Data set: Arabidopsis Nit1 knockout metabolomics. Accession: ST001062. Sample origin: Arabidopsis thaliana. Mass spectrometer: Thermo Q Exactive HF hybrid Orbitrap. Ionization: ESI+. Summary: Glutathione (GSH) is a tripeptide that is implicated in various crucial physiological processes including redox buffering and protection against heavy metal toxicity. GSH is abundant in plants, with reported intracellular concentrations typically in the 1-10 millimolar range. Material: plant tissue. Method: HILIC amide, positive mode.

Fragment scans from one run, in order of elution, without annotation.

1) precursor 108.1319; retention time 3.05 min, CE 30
|M/Z|Height|
|-----|-----|
|108.1321|999|
|61.0873|71|
|60.0811|119|
|59.0733|9|
|58.0655|20|

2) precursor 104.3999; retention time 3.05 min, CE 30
|M/Z|Height|
|-----|-----|
|60.0811|999|
|59.0732|23|
|58.0654|89|

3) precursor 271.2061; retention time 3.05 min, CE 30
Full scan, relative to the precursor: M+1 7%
|M/Z|Height|
|-----|-----|
|105.1105|855|
|104.1071|999|

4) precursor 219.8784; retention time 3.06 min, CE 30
|M/Z|Height|
|-----|-----|
|217.1594|999|
|90.0552|208|

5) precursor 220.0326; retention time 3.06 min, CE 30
|M/Z|Height|
|-----|-----|
|142.0040|999|
|141.0004|790|
|134.9650|523|

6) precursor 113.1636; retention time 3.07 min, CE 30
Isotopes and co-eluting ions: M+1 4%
|M/Z|Height|
|-----|-----|
|113.1635|999|
|69.1374|281|
|66.1156|22|

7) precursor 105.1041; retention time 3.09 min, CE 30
|M/Z|Height|
|-----|-----|
|61.0844|999|
|60.0811|696|
|59.0688|68|
|58.0655|61|

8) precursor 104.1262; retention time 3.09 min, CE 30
|M/Z|Height|
|-----|-----|
|60.0811|999|
|58.0655|91|

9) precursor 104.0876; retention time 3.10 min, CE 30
|M/Z|Height|
|-----|-----|
|60.0811|999|
|59.0733|31|
|58.0654|80|

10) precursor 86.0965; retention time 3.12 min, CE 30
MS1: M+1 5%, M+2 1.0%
|M/Z|Height|
|-----|-----|
|86.0965|999|
|69.0700|74|

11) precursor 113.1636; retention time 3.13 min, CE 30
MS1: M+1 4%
|M/Z|Height|
|-----|-----|
|113.1635|999|
|69.1374|274|
|66.1155|11|

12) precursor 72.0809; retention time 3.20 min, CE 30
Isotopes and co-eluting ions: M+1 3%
|M/Z|Height|
|-----|-----|
|72.0809|999|
|55.0546|11|

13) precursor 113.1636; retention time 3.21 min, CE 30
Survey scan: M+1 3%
|M/Z|Height|
|-----|-----|
|70.0655|514|
|70.0286|303|
|67.0543|999|

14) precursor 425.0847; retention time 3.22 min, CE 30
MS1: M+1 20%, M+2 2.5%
|M/Z|Height|
|-----|-----|
|425.0853|999|
|401.3811|41|
|367.1375|89|
|263.0346|59|
|225.7411|38|
|191.8197|43|
|184.0742|193|
|77.0506|34|
|72.0809|545|

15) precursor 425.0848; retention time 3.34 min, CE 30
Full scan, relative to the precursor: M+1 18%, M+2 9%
|M/Z|Height|
|-----|-----|
|425.0849|999|
|367.1372|91|
|263.0337|46|
|217.8349|127|
|184.0741|169|
|81.0061|41|
|72.0919|41|
|56.0137|40|

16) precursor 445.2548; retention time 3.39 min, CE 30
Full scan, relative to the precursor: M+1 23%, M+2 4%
|M/Z|Height|
|-----|-----|
|59.0607|999|

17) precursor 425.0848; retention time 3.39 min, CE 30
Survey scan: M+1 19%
|M/Z|Height|
|-----|-----|
|425.0855|999|
|219.0652|179|
|184.0739|374|
|76.9200|99|
|60.0566|87|

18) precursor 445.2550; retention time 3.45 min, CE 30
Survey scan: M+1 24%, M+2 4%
|M/Z|Height|
|-----|-----|
|59.0607|999|

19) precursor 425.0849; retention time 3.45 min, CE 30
|M/Z|Height|
|-----|-----|
|425.0858|999|
|367.1389|311|
|215.8411|183|
|184.0736|485|

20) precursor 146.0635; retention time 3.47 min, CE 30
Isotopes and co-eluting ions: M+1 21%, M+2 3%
|M/Z|Height|
|-----|-----|
|146.0628|999|
|129.0368|88|
|122.9693|64|
|121.9669|89|
|101.0422|539|
|98.0602|494|
|87.0264|565|
|82.0652|618|
|81.0338|94|
|75.0266|172|
|70.0653|68|
|65.0059|299|
|64.9343|57|
|61.0110|668|
|58.9951|71|
|56.0500|63|
|55.0546|726|

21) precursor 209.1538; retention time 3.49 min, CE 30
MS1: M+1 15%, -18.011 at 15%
|M/Z|Height|
|-----|-----|
|209.1563|671|
|192.1130|104|
|191.1439|298|
|177.0442|105|
|173.1328|227|
|167.1432|999|
|163.1121|125|
|153.0911|300|
|151.1121|617|
|150.0909|145|
|149.1329|153|
|149.1077|77|
|149.0961|79|
|145.1013|81|
|135.0806|95|
|133.1013|380|
|131.0855|81|
|125.0961|201|
|123.1170|145|
|123.0807|91|
|121.1012|244|
|111.0805|108|
|109.1013|354|
|109.0649|558|
|107.0856|274|
|105.0701|69|
|99.0443|79|
|97.1012|84|
|97.0649|196|
|95.0856|183|
|95.0493|218|
|93.0700|118|
|83.0856|422|
|83.0492|645|
|81.0700|139|
|55.0546|388|

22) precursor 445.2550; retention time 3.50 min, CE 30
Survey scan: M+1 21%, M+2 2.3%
|M/Z|Height|
|-----|-----|
|59.0607|999|

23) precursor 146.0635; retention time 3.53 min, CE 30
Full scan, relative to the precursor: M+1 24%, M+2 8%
|M/Z|Height|
|-----|-----|
|146.0630|999|
|129.0364|87|
|122.9698|69|
|121.9661|76|
|101.0420|398|
|100.0758|83|
|98.0603|408|
|87.0265|374|
|82.0652|519|
|81.0339|113|
|75.0265|137|
|65.0059|281|
|61.0109|643|
|58.9955|72|
|55.0545|717|

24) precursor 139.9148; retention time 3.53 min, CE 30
|M/Z|Height|
|-----|-----|
|125.0240|999|
|122.0423|585|
|94.0657|632|
|81.9418|436|
|70.0656|553|
|70.0137|454|
|62.0368|515|
|56.8933|456|

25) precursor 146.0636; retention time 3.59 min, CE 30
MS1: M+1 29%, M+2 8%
|M/Z|Height|
|-----|-----|
|146.0624|999|
|129.0367|228|
|122.9691|77|
|121.9664|78|
|101.0422|538|
|100.0212|49|
|98.0601|444|
|87.0264|392|
|82.0653|503|
|81.0338|121|
|75.0266|81|
|70.0652|82|
|65.0058|239|
|63.0149|57|
|61.0109|513|
|55.0546|691|

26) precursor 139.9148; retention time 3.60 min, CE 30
|M/Z|Height|
|-----|-----|
|112.0757|999|
|112.0480|684|
|106.0720|451|
|94.0647|688|
|74.0401|479|
|60.0426|444|

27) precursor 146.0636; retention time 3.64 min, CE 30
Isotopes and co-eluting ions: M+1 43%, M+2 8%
|M/Z|Height|
|-----|-----|
|146.0630|999|
|129.0373|100|
|121.9663|97|
|101.0420|489|
|98.0599|398|
|87.0267|424|
|86.1019|52|
|82.0651|580|
|81.0336|71|
|75.0265|70|
|70.0650|91|
|68.0251|53|
|65.0057|260|
|61.0110|563|
|55.0545|604|

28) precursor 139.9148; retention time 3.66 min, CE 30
|M/Z|Height|
|-----|-----|
|125.0228|999|
|115.0689|673|
|112.0477|932|
|94.0653|890|
|58.9521|815|

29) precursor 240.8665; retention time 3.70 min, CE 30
|M/Z|Height|
|-----|-----|
|223.1325|32|
|223.0592|24|
|167.0703|36|
|165.0910|40|
|163.1118|26|
|139.9148|999|
|137.0960|37|
|109.1013|29|

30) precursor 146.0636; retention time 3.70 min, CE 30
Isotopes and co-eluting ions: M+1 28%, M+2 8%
|M/Z|Height|
|-----|-----|
|146.0624|999|
|129.0368|79|
|121.9659|44|
|101.0421|453|
|98.0600|271|
|87.0264|438|
|82.0652|449|
|81.0335|67|
|75.0265|51|
|70.0654|44|
|65.0057|205|
|61.0726|41|
|61.0110|515|
|55.0547|495|

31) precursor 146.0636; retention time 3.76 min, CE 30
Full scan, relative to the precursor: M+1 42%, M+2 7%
|M/Z|Height|
|-----|-----|
|146.0626|999|
|129.0371|177|
|122.9698|52|
|121.9665|67|
|118.0652|58|
|101.0421|420|
|98.0600|331|
|87.0264|353|
|82.0651|466|
|81.0337|76|
|75.0266|66|
|65.0058|218|
|61.0109|532|
|55.0546|493|

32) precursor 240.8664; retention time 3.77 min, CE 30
|M/Z|Height|
|-----|-----|
|223.1334|24|
|205.1226|21|
|167.0710|35|
|165.0905|36|
|163.1120|25|
|139.9148|999|
|137.0962|23|
|121.1012|25|
|109.1013|27|

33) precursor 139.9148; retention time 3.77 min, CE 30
|M/Z|Height|
|-----|-----|
|125.0235|999|
|97.0285|84|

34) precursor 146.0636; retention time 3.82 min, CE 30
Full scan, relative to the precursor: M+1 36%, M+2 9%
|M/Z|Height|
|-----|-----|
|146.0626|999|
|129.0365|85|
|121.9661|59|
|120.9311|51|
|118.0653|55|
|101.0423|459|
|98.0602|304|
|94.9634|54|
|87.0265|416|
|82.0651|488|
|79.0895|54|
|75.0263|90|
|70.0652|62|
|65.0057|264|
|61.0109|523|
|55.0546|587|

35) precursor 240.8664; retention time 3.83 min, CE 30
|M/Z|Height|
|-----|-----|
|223.1326|29|
|223.0609|25|
|139.9148|999|
|137.0964|22|

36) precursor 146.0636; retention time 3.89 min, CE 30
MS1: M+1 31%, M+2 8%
|M/Z|Height|
|-----|-----|
|146.0626|999|
|129.0365|111|
|101.0420|502|
|98.0601|378|
|87.0263|362|
|82.0651|558|
|81.0338|134|
|75.0263|110|
|65.0058|135|
|61.0805|58|
|61.0109|589|
|57.9288|62|
|55.0546|602|

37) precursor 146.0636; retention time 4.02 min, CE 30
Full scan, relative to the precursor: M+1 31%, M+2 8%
|M/Z|Height|
|-----|-----|
|146.0625|999|
|129.0378|75|
|101.0423|472|
|98.0602|381|
|98.0316|69|
|87.0263|381|
|86.0317|195|
|82.0652|515|
|75.0265|66|
|70.0653|49|
|65.0059|194|
|61.0109|487|
|58.9953|51|
|55.0546|609|
|51.0224|53|

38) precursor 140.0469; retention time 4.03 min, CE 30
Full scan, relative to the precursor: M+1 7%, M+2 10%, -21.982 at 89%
|M/Z|Height|
|-----|-----|
|140.0469|999|
|125.0235|890|
|97.0286|90|

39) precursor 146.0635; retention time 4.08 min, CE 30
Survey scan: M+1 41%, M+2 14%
|M/Z|Height|
|-----|-----|
|146.0619|999|
|129.0368|67|
|118.0656|54|
|101.0421|378|
|98.0601|350|
|87.0265|301|
|85.0288|48|
|82.0652|461|
|81.0334|66|
|75.0265|62|
|70.0654|56|
|65.0058|208|
|61.0109|415|
|55.0546|453|

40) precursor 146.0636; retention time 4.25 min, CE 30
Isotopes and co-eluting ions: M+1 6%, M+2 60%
|M/Z|Height|
|-----|-----|
|146.0612|999|
|129.0368|67|
|128.0494|54|
|121.9664|31|
|101.0422|384|
|98.0604|265|
|87.0266|270|
|82.0652|315|
|81.0334|114|
|75.0262|34|
|70.0651|39|
|65.0058|109|
|61.0109|293|
|55.0546|391|
